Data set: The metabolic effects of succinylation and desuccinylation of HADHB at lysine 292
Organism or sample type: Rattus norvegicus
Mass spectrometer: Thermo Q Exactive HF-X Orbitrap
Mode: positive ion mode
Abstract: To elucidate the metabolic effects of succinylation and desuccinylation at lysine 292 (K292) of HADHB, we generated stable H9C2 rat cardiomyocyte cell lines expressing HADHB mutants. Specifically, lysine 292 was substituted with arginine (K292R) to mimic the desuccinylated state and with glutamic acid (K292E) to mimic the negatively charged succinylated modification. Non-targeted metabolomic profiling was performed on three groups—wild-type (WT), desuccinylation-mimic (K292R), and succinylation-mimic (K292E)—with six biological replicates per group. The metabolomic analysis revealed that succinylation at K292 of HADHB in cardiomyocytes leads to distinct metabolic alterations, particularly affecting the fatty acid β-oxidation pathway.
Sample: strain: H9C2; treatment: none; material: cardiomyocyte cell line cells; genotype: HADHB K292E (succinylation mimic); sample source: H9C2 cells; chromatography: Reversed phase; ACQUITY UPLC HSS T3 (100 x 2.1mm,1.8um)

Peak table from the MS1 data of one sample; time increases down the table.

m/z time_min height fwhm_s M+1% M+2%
215.9902 0.12 1.0e6 7 - -
81.5212 0.16 6.6e6 25 - -
85.0766 0.21 2.8e6 3 - -
85.0512 0.34 9.3e5 12 - -
89.0239 0.38 4.0e6 26 - -
85.0765 0.44 3.0e6 18 - -
80.0500 0.51 1.0e7 6 - -
75.0640 0.57 5.7e6 6 - -
202.1368 0.57 1.1e6 3 - -
135.4340 0.57 1.0e6 3 - -
123.0406 0.58 7.9e6 5 - -
184.0459 0.58 4.1e6 5 - -
142.0353 0.58 4.1e6 4 - -
158.7845 0.58 4.0e6 4 - -
132.0770 0.58 4.0e6 5 - -
94.5464 0.58 3.7e6 6 - -
100.0249 0.58 2.2e6 6 - -
124.0244 0.58 2.1e6 4 - -
101.0714 0.58 2.0e6 3 - -
225.0714 0.58 1.4e6 4 - -
164.0666 0.58 1.2e6 3 - -
138.1072 0.58 1.2e6 4 - -
125.0383 0.58 1.2e6 4 - -
164.1043 0.58 1.1e6 4 - -
202.0559 0.58 9.8e5 3 - -
82.5377 0.60 1.1e7 5 - -
229.0992 0.60 9.9e6 5 33 -
306.1374 0.60 3.7e6 4 36 -
95.0444 0.60 3.6e6 5 - -
343.1441 0.60 3.5e6 5 35 -
377.6757 0.60 3.5e6 4 - -
110.5223 0.60 3.2e6 6 - -
109.0227 0.60 2.2e6 4 - -
83.5364 0.60 1.9e6 5 - -
109.5972 0.60 1.8e6 4 - -
158.1653 0.60 1.7e6 6 - -
215.9941 0.60 1.6e6 5 - -
141.0509 0.60 1.6e6 4 - -
156.9777 0.60 1.3e6 4 - -
82.0145 0.60 1.1e6 4 - -
90.0089 0.60 1.0e6 4 - -
117.5943 0.60 9.8e5 4 - -
247.0037 0.61 2.5e6 3 - -
83.0382 0.61 1.4e6 4 - -
459.2053 0.61 1.3e6 3 - -
180.6209 0.61 1.3e6 4 - -
278.9535 0.62 8.8e6 3 - -
360.9569 0.62 7.7e6 3 - -
135.0026 0.62 5.2e6 5 - -
200.7654 0.62 4.9e6 5 - -
442.9603 0.62 4.8e6 3 - -
205.4380 0.62 4.5e6 5 25 -
140.0682 0.62 4.2e6 6 - -
299.0085 0.62 3.7e6 4 - -
325.1598 0.62 2.1e6 5 - -
80.9480 0.62 1.7e6 7 - -
133.0971 0.62 1.7e6 7 - -
263.1465 0.62 1.6e6 3 - -
132.9873 0.62 1.4e6 5 - -
183.0623 0.63 3.9e6 7 - -
490.9609 0.63 3.2e6 5 - -
136.0732 0.63 2.5e6 6 - -
209.1145 0.63 2.0e6 7 - -
251.1612 0.63 1.3e6 5 - -
802.5227 0.64 1.1e7 3 - -
858.9939 0.64 8.6e6 3 - -
925.5297 0.64 6.8e6 3 - -
769.0069 0.64 6.5e6 3 - -
302.1432 0.64 5.8e6 7 - -
418.9893 0.64 4.1e6 3 - -
940.9990 0.64 4.0e6 3 - -
165.0136 0.64 3.0e6 4 - -
239.0895 0.64 3.0e6 22 - -
128.7484 0.64 2.9e6 3 - -
93.6668 0.64 2.7e6 3 - -
500.9917 0.64 2.6e6 2 - -
156.0422 0.64 2.5e6 4 - -
106.0459 0.64 1.7e6 4 - -
269.2091 0.64 1.5e6 4 - -
599.0154 0.66 9.1e6 3 - -
254.9827 0.66 8.1e6 4 - -
191.0760 0.66 6.7e6 4 - -
75.4442 0.66 4.9e6 3 - -
169.0949 0.66 4.6e6 6 - -
357.2605 0.66 4.3e6 7 - -
87.7484 0.66 3.9e6 3 - -
84.5556 0.66 3.7e6 3 - -
108.2484 0.66 3.5e6 3 - -
195.0999 0.66 3.3e6 8 - -
204.9676 0.66 3.1e6 4 - -
601.0909 0.66 3.1e6 3 - -
87.7516 0.66 3.0e6 3 - -
75.4470 0.66 2.9e6 3 - -
683.0949 0.66 2.3e6 3 - -
84.5586 0.66 2.2e6 3 - -
228.1290 0.66 1.7e6 7 - -
165.0891 0.66 1.7e6 5 - -
401.2861 0.66 1.7e6 7 - -
136.9403 0.66 1.4e6 5 - -
239.1612 0.67 8.3e6 8 - -
130.0862 0.67 6.5e6 6 - -
156.0766 0.67 5.7e6 7 - -
467.1036 0.67 5.1e6 21 44 -
309.2037 0.67 1.8e6 7 - -
111.0056 0.67 1.7e6 6 - -
171.0992 0.67 1.6e6 8 - -
125.0211 0.68 9.6e6 7 - -
348.9904 0.68 5.8e6 7 - -
129.0522 0.68 4.5e6 7 - -
215.2231 0.68 4.1e6 4 - -
111.0532 0.68 2.6e6 22 - -
237.1457 0.68 2.5e6 13 - -
191.1040 0.68 2.3e6 7 - -
164.0080 0.69 7.8e6 2 - -
124.9376 0.69 5.5e6 2 - -
166.9339 0.69 4.1e6 2 - -
178.0084 0.69 3.6e6 7 - -
182.9017 0.69 2.2e6 13 - -
460.7635 0.71 1.1e7 2 - -
482.7416 0.71 9.9e6 2 - -
304.9104 0.71 8.9e6 2 - -
480.7468 0.71 8.5e6 4 - -
540.7005 0.71 7.3e6 4 - -
436.7795 0.71 7.0e6 4 - -
238.8634 0.71 7.0e6 14 - -
202.9034 0.71 7.0e6 7 - -
378.8230 0.71 7.0e6 2 - -
185.9899 0.71 4.1e6 7 - -
216.8806 0.71 2.9e6 7 - -
288.0586 0.71 2.0e6 10 - -
374.7789 0.72 1.0e7 5 - -
342.7992 0.72 9.8e6 7 - -
228.0364 0.72 6.4e6 5 - -
378.7771 0.72 6.3e6 6 - -
436.7369 0.72 6.2e6 5 - -
518.6731 0.72 6.0e6 6 - -
432.7424 0.72 5.9e6 5 - -
414.7349 0.72 4.9e6 7 - -
492.6938 0.72 3.2e6 4 - -
578.6286 0.72 2.8e6 4 - -
287.9930 0.72 2.5e6 7 - -
394.7530 0.72 2.0e6 4 - -
266.0108 0.72 1.9e6 3 - -
690.5506 0.73 9.7e6 5 - -
494.6484 0.73 6.7e6 3 - -
532.6475 0.73 6.7e6 6 - -
588.6148 0.73 6.5e6 7 - -
179.9331 0.73 6.3e6 12 - -
634.5892 0.73 6.3e6 5 - -
646.5732 0.73 6.1e6 6 - -
864.4233 0.73 5.1e6 4 - -
628.6148 0.73 5.1e6 4 - -
276.8356 0.73 4.7e6 7 - -
474.6920 0.73 4.7e6 5 - -
704.5351 0.73 4.6e6 4 - -
378.7297 0.73 4.6e6 4 - -
510.7007 0.73 4.4e6 13 - -
181.9296 0.73 4.0e6 13 - -
650.5616 0.73 3.7e6 7 - -
406.6819 0.73 3.4e6 4 - -
450.7125 0.73 3.4e6 5 - -
924.3937 0.73 3.2e6 4 - -
534.6483 0.73 3.1e6 4 - -
766.4842 0.73 3.0e6 4 - -
744.5241 0.73 2.7e6 3 - -
320.7699 0.73 2.6e6 4 - -
290.7655 0.73 2.5e6 3 - -
438.7312 0.73 2.4e6 4 - -
844.4374 0.73 2.3e6 3 - -
448.7157 0.73 2.1e6 4 - -
100.9174 0.73 2.1e6 10 - -
342.8205 0.73 2.0e6 13 - -
366.9130 0.73 1.6e6 4 - -
386.7145 0.74 1.1e7 4 - -
454.7398 0.74 1.1e7 13 - -
154.8802 0.74 1.0e7 5 - -
604.5692 0.74 9.8e6 4 - -
450.6659 0.74 9.2e6 4 - -
564.5823 0.74 9.0e6 4 - -
486.6565 0.74 8.6e6 4 - -
216.8335 0.74 8.6e6 5 - -
624.5361 0.74 8.4e6 3 - -
782.4385 0.74 8.2e6 4 - -
688.5602 0.74 8.1e6 5 - -
666.5255 0.74 8.1e6 4 - -
664.5261 0.74 8.1e6 4 - -
562.5856 0.74 8.0e6 4 - -
452.7422 0.74 8.0e6 14 - -
156.8773 0.74 7.7e6 5 - -
392.7062 0.74 7.6e6 4 - -
566.5822 0.74 7.5e6 4 - -
508.6258 0.74 7.5e6 4 - -
398.7824 0.74 7.3e6 13 - -
780.4463 0.74 7.3e6 4 - -
444.6719 0.74 7.1e6 4 - -
530.6517 0.74 7.0e6 5 - -
648.5709 0.74 6.7e6 4 - -
620.5408 0.74 6.7e6 4 - -
436.6879 0.74 6.5e6 4 - -
706.5252 0.74 6.3e6 4 - -
114.8935 0.74 6.3e6 4 - -
334.7477 0.74 6.2e6 4 - -
552.6067 0.74 6.1e6 4 - -
798.4099 0.74 6.0e6 3 - -
590.6107 0.74 5.9e6 5 - -
682.4998 0.74 5.6e6 4 - -
352.8008 0.74 5.4e6 14 - -
662.5314 0.74 5.1e6 4 - -
784.4368 0.74 5.1e6 4 - -
764.4894 0.74 4.9e6 4 - -
528.6712 0.74 4.8e6 7 - -
568.5792 0.74 4.7e6 3 - -
544.6181 0.74 4.4e6 4 - -
668.5211 0.74 4.4e6 3 - -
285.9964 0.74 4.3e6 9 - -
750.5101 0.74 4.3e6 4 - -
796.4157 0.74 4.3e6 4 - -
708.5226 0.74 4.2e6 4 - -
510.6207 0.74 4.2e6 4 - -
724.4855 0.74 4.0e6 3 - -
502.6330 0.74 4.0e6 4 - -
276.7882 0.74 3.9e6 4 - -
626.5329 0.74 3.9e6 4 - -
288.7683 0.74 3.9e6 4 - -
762.4966 0.74 3.7e6 3 - -
404.6860 0.74 3.5e6 3 - -
684.4954 0.74 3.5e6 3 - -
592.6054 0.74 3.4e6 5 - -
740.4622 0.74 3.4e6 3 - -
452.6591 0.74 3.3e6 4 - -
586.6314 0.74 3.2e6 5 - -
468.7172 0.74 3.1e6 13 - -
346.7273 0.74 2.9e6 3 - -
286.7718 0.74 2.9e6 3 - -
522.6004 0.74 2.8e6 3 - -
560.5922 0.74 2.8e6 3 - -
464.6424 0.74 2.7e6 4 - -
898.3630 0.74 2.5e6 3 - -
940.3640 0.74 2.5e6 3 - -
644.5844 0.74 2.4e6 4 - -
580.5596 0.74 2.3e6 3 - -
462.6436 0.74 2.2e6 3 - -
563.7544 0.74 2.1e6 4 - -
168.9639 0.74 2.1e6 3 - -
526.6768 0.74 2.0e6 12 - -
228.8130 0.74 1.7e6 3 - -
158.8748 0.74 1.6e6 3 - -
584.6355 0.74 1.5e6 4 - -
630.6025 0.76 1.1e7 4 - -
434.7402 0.76 1.0e7 5 - -
277.0619 0.76 8.1e6 4 - -
296.8217 0.76 7.7e6 14 - -
576.6300 0.76 6.9e6 5 - -
280.0926 0.76 6.8e6 6 - -
472.6938 0.76 6.8e6 6 - -
356.7736 0.76 5.2e6 13 - -
264.0143 0.76 5.0e6 5 - -
329.9226 0.76 4.5e6 7 - -
299.0440 0.76 4.2e6 3 - -
341.0285 0.76 4.0e6 5 - -
285.9033 0.76 3.9e6 7 - -
227.9441 0.76 3.9e6 6 - -
778.4500 0.76 3.8e6 4 - -
392.7511 0.76 3.8e6 5 - -
332.7975 0.76 3.8e6 5 - -
398.9867 0.76 3.8e6 4 - -
334.7940 0.76 3.7e6 7 - -
273.9628 0.76 3.5e6 6 - -
922.3909 0.76 3.4e6 4 - -
343.8618 0.76 3.3e6 4 - -
202.8567 0.76 3.2e6 5 - -
403.8178 0.76 3.1e6 12 - -
389.8792 0.76 3.0e6 5 - -
447.8392 0.76 3.0e6 5 - -
456.9442 0.76 3.0e6 4 - -
458.9431 0.76 2.9e6 4 - -
219.0266 0.76 2.9e6 6 - -
416.7326 0.76 2.9e6 7 - -
400.9839 0.76 2.7e6 6 - -
345.8590 0.76 2.6e6 5 - -
476.6879 0.76 2.5e6 3 - -
390.7542 0.76 2.5e6 4 - -
287.8996 0.76 2.5e6 4 - -
337.9045 0.76 2.1e6 3 - -
257.9490 0.76 1.9e6 5 - -
461.7761 0.76 1.9e6 3 - -
185.9600 0.76 1.8e6 4 - -
463.7727 0.76 1.6e6 3 - -
377.0049 0.76 1.6e6 3 - -
574.8581 0.76 1.5e6 5 - -
214.0060 0.77 9.5e6 9 - -
271.9655 0.77 9.1e6 8 - -
170.0327 0.77 7.4e6 4 - -
274.8383 0.77 7.2e6 6 - -
265.1119 0.77 5.9e6 3 - -
298.8190 0.77 5.2e6 13 - -
249.9831 0.77 4.0e6 9 - -
470.6952 0.77 3.9e6 4 - -
248.9992 0.77 3.3e6 9 - -
387.8828 0.77 3.1e6 8 - -
350.9866 0.77 2.8e6 5 - -
331.9198 0.77 2.8e6 5 - -
175.1187 0.77 2.7e6 19 - -
445.8415 0.77 2.3e6 13 - -
452.7097 0.77 2.3e6 10 - -
279.9469 0.77 2.1e6 4 - -
207.9981 0.77 1.8e6 4 - -
308.9540 0.77 1.7e6 3 - -
401.9134 0.77 1.7e6 5 - -
160.0344 0.78 1.1e7 4 - -
176.0407 0.78 9.2e6 4 - -
217.0683 0.78 4.4e6 4 - -
268.1036 0.78 4.3e6 3 - -
132.9871 0.78 3.6e6 4 - -
184.0582 0.78 2.6e6 4 - -
402.8031 0.78 2.6e6 13 - -
568.6647 0.78 2.3e6 6 - -
333.9644 0.78 2.3e6 12 - -
221.9880 0.78 1.9e6 4 - -
330.0736 0.79 8.3e6 4 - -
197.0406 0.79 7.3e6 3 - -
174.0141 0.79 7.2e6 4 - -
374.0382 0.79 7.1e6 4 - -
352.0553 0.79 7.0e6 4 - -
412.7591 0.79 5.2e6 13 - -
156.0630 0.79 4.1e6 3 - -
241.0241 0.79 4.0e6 3 - -
206.0401 0.79 2.7e6 3 - -
204.1235 0.79 2.4e6 3 - -
770.5729 0.79 2.3e6 6 - -
400.7808 0.79 2.0e6 7 - -
176.0663 0.81 8.8e6 4 - -
294.8416 0.81 8.8e6 14 - -
139.1463 0.81 8.3e6 5 - -
183.1102 0.81 6.5e6 4 - -
422.8232 0.81 5.2e6 7 - -
436.8020 0.81 5.2e6 9 - -
362.8488 0.81 3.7e6 7 - -
356.7971 0.81 3.0e6 13 - -
298.8357 0.81 2.8e6 14 - -
240.8594 0.81 2.5e6 14 - -
194.0220 0.81 2.5e6 3 - -
93.1408 0.81 2.2e6 4 - -
159.0276 0.81 1.5e6 10 - -
308.0901 0.81 1.5e6 3 - -
318.8024 0.81 1.4e6 7 - -
364.8267 0.81 1.3e6 8 - -
304.8904 0.82 1.1e7 7 - -
224.9029 0.82 9.4e6 10 - -
444.8715 0.82 9.2e6 5 - -
466.9197 0.82 8.6e6 4 - -
302.8290 0.82 8.6e6 10 - -
502.8291 0.82 8.2e6 5 - -
500.8354 0.82 7.8e6 4 - -
284.9714 0.82 7.7e6 4 - -
262.9244 0.82 7.1e6 4 - -
178.9248 0.82 6.8e6 10 - -
328.9363 0.82 6.6e6 5 - -
318.8865 0.82 6.0e6 6 - -
328.9562 0.82 5.8e6 4 - -
618.7484 0.82 5.8e6 4 - -
376.8455 0.82 5.6e6 6 - -
173.0783 0.82 5.5e6 8 - -
326.8741 0.82 5.4e6 5 - -
526.8715 0.82 4.9e6 6 - -
304.8269 0.82 4.9e6 10 - -
490.9616 0.82 4.6e6 4 - -
364.8670 0.82 4.5e6 10 - -
320.8833 0.82 4.2e6 5 - -
494.7554 0.82 4.1e6 8 - -
434.8038 0.82 4.1e6 7 - -
468.9146 0.82 3.8e6 3 - -
676.7007 0.82 3.8e6 5 - -
504.8235 0.82 3.6e6 4 - -
458.8483 0.82 3.5e6 4 - -
180.9222 0.82 3.1e6 8 - -
616.7509 0.82 3.0e6 4 - -
214.0243 0.82 3.0e6 4 - -
165.0137 0.82 3.0e6 4 - -
516.8068 0.82 2.9e6 4 - -
700.7465 0.82 2.9e6 3 - -
400.8893 0.82 2.8e6 4 - -
492.7637 0.82 2.7e6 9 - -
306.9065 0.82 2.7e6 9 - -
342.9306 0.82 2.5e6 4 - -
246.8684 0.82 2.5e6 9 - -
584.7493 0.82 2.2e6 4 - -
322.8615 0.82 2.0e6 8 - -
541.1235 0.82 1.9e6 5 - -
562.6998 0.82 1.7e6 4 - -
515.0084 0.82 1.7e6 3 - -
252.9172 0.82 1.2e6 3 - -
408.9580 0.83 1.0e7 4 - -
476.7889 0.83 8.5e6 10 - -
560.7879 0.83 8.2e6 4 - -
386.9175 0.83 7.0e6 5 - -
538.7397 0.83 6.5e6 10 - -
558.7922 0.83 5.9e6 4 - -
299.0087 0.83 4.8e6 4 - -
433.0039 0.83 4.8e6 4 - -
